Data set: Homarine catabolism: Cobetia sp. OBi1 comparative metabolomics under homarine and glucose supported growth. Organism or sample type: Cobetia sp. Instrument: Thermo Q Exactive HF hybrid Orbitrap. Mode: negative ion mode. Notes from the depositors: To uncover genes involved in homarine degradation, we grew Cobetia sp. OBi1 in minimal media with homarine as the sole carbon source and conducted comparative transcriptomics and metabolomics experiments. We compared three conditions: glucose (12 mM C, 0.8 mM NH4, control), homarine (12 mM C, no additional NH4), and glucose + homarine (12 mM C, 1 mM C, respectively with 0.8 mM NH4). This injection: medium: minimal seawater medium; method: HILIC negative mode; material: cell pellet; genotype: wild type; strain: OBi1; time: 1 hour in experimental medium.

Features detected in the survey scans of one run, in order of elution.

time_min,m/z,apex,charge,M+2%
21.35,61.017,1.2e5,-,-
21.35,354.879,3.6e4,-,-
21.36,61.027,5.6e4,-,-
21.36,139.014,4.1e4,-,-
21.36,230.105,3.3e4,-,-
21.36,112.051,3.1e4,-,-
21.36,207.088,3.0e4,-,-
21.38,93.019,1.1e5,-,-
21.38,68.024,6.1e4,-,-
21.38,96.019,5.6e4,-,-
21.38,227.111,5.0e4,-,-
21.38,129.038,3.6e4,-,-
21.38,91.003,3.2e4,-,-
21.38,108.032,3.1e4,-,-
21.40,212.016,5.8e4,-,-
21.40,61.004,4.6e4,-,-
21.40,127.039,3.4e4,-,-
21.40,215.068,3.3e4,-,-
21.40,258.081,3.3e4,-,-
21.40,170.027,3.1e4,-,-
21.40,146.096,3.1e4,-,-
21.40,217.072,2.8e4,-,-
21.41,235.121,2.7e4,-,-
21.43,108.019,2.4e5,-,-
21.43,124.051,2.3e5,-,-
21.43,66.009,2.2e5,-,-
21.43,121.040,2.2e5,-,-
21.43,111.055,2.1e5,-,-
21.43,114.019,1.8e5,-,-
21.43,94.029,1.3e5,-,-
21.43,152.046,1.3e5,-,-
21.43,138.030,1.0e5,-,-
21.43,98.966,9.4e4,-,-
21.43,157.011,8.2e4,-,-
21.43,196.062,3.7e4,-,-
21.43,176.057,3.6e4,-,-
21.43,121.059,3.4e4,-,-
21.45,61.001,2.3e5,-,-
21.45,118.040,2.2e5,-,-
21.45,125.035,2.1e5,-,-
21.45,111.019,1.7e5,-,-
21.45,119.024,1.2e5,-,-
21.45,127.050,1.1e5,-,-
21.45,166.061,1.0e5,-,-
21.45,139.050,1.0e5,-,-
21.45,129.091,9.6e4,-,-
21.45,96.056,9.5e4,-,-
21.45,123.019,8.9e4,-,-
21.45,110.024,8.0e4,-,-
21.45,107.037,4.3e4,-,-
21.45,149.035,4.1e4,-,-
21.45,93.045,3.7e4,-,-
21.45,126.019,3.7e4,-,-
21.45,172.051,3.4e4,-,-
21.45,78.972,2.7e4,-,-
21.47,137.035,1.6e5,-,-
21.47,89.013,8.3e4,-,-
21.47,212.132,5.8e4,-,-
21.47,112.003,4.6e4,-,-
21.47,160.909,4.6e4,-,-
21.47,157.086,3.1e4,-,-
21.47,200.057,2.7e4,-,-
21.48,171.067,2.1e5,-,-
21.48,100.003,9.5e4,-,-
21.48,129.030,8.5e4,-,-
21.48,180.077,4.4e4,-,-
21.48,232.084,3.6e4,-,-
21.48,183.004,3.5e4,-,-
21.48,185.010,3.4e4,-,-
21.50,143.107,1.2e5,-,-
21.50,93.020,9.1e4,-,-
21.50,164.082,6.0e4,-,-
21.50,128.009,3.7e4,-,-
21.50,91.039,3.4e4,-,-
21.52,141.965,3.0e4,-,-
21.52,111.030,3.0e4,-,-
21.52,148.961,3.0e4,-,-
21.52,158.934,2.7e4,-,-
21.53,214.080,2.2e5,-,-
21.53,61.115,1.3e5,-,-
21.53,228.070,1.0e5,-,-
21.53,211.277,5.7e4,-,-
21.53,212.877,5.3e4,-,-
21.53,227.108,3.9e4,-,-
21.53,184.937,3.5e4,-,-
21.53,334.896,3.2e4,-,-
21.53,181.073,3.2e4,-,-
21.55,112.014,7.6e4,-,-
21.55,227.057,3.3e4,-,-
21.55,146.097,3.2e4,-,-
21.57,84.990,7.4e4,-,-
21.57,93.000,6.6e4,-,-
21.57,76.990,6.5e4,-,-
21.57,61.004,4.2e4,-,-
21.57,127.014,3.9e4,-,-
21.57,123.008,3.7e4,-,-
21.57,198.022,3.3e4,-,-
21.57,157.908,2.8e4,-,-
21.58,113.035,1.8e5,-,-
21.58,120.971,8.2e4,-,-
